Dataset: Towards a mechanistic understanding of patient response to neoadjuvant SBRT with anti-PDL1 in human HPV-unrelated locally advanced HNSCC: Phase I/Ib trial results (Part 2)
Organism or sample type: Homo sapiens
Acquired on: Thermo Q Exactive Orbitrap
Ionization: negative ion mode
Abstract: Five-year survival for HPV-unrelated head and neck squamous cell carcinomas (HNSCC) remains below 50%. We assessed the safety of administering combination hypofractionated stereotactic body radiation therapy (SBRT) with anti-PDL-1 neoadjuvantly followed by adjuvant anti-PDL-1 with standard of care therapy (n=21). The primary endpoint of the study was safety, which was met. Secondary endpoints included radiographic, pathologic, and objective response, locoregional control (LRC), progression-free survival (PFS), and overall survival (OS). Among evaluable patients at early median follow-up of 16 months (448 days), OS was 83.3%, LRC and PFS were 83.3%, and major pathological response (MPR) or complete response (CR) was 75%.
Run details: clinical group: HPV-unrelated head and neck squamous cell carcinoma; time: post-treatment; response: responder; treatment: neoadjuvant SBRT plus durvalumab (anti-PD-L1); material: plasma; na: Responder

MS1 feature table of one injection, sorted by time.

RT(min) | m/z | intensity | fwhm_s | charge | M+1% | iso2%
1.81 | 527.196 | 6.1e4 | 1 | - | - | -
1.81 | 303.121 | 5.7e4 | 3 | - | - | -
1.81 | 339.002 | 4.9e4 | 3 | - | - | -
1.81 | 159.938 | 4.8e4 | 3 | - | - | -
1.81 | 257.819 | 4.5e4 | 2 | - | - | -
1.81 | 498.289 | 4.3e4 | 1 | - | - | -
1.81 | 744.482 | 4.2e4 | 3 | - | - | -
1.81 | 147.080 | 4.0e4 | 1 | - | - | -
1.81 | 205.086 | 3.8e4 | 3 | - | - | -
1.81 | 335.099 | 3.8e4 | 2 | - | - | -
1.81 | 599.255 | 3.4e4 | 2 | - | - | -
1.81 | 257.095 | 3.4e4 | 1 | - | - | -
1.81 | 216.132 | 3.4e4 | 3 | - | - | -
1.81 | 315.145 | 3.4e4 | 2 | - | - | -
1.81 | 355.029 | 3.2e4 | 1 | - | - | -
1.81 | 740.450 | 3.1e4 | 3 | - | - | -
1.81 | 297.134 | 2.8e4 | 2 | - | - | -
1.81 | 203.092 | 2.7e4 | 9 | - | - | -
1.81 | 278.051 | 2.5e4 | 2 | - | - | -
1.81 | 234.975 | 2.4e4 | 5 | - | - | -
1.81 | 297.171 | 2.3e4 | 7 | - | - | -
1.81 | 236.979 | 2.2e4 | 2 | - | - | -
1.81 | 347.162 | 2.2e4 | 2 | - | - | -
1.81 | 104.017 | 2.0e4 | 4 | - | - | -
1.82 | 399.919 | 1.3e5 | 3 | - | - | -
1.82 | 422.167 | 7.9e4 | 2 | - | - | -
1.82 | 459.096 | 6.9e4 | 2 | - | - | -
1.82 | 155.865 | 6.4e4 | 3 | - | - | -
1.82 | 741.333 | 6.1e4 | 2 | - | - | -
1.82 | 161.096 | 5.7e4 | 2 | - | - | -
1.82 | 176.115 | 5.7e4 | 2 | - | - | -
1.82 | 581.245 | 5.5e4 | 2 | - | - | -
1.82 | 135.894 | 4.7e4 | 9 | - | - | -
1.82 | 248.973 | 2.4e4 | 9 | - | - | -
1.82 | 76.968 | 2.3e4 | 3 | - | - | -
1.82 | 261.025 | 2.1e4 | 5 | - | - | -
1.82 | 551.413 | 1.7e4 | 2 | - | - | -
1.83 | 163.075 | 1.7e5 | 2 | - | - | -
1.83 | 395.147 | 9.5e4 | 2 | - | - | -
1.83 | 205.134 | 7.4e4 | 2 | - | - | -
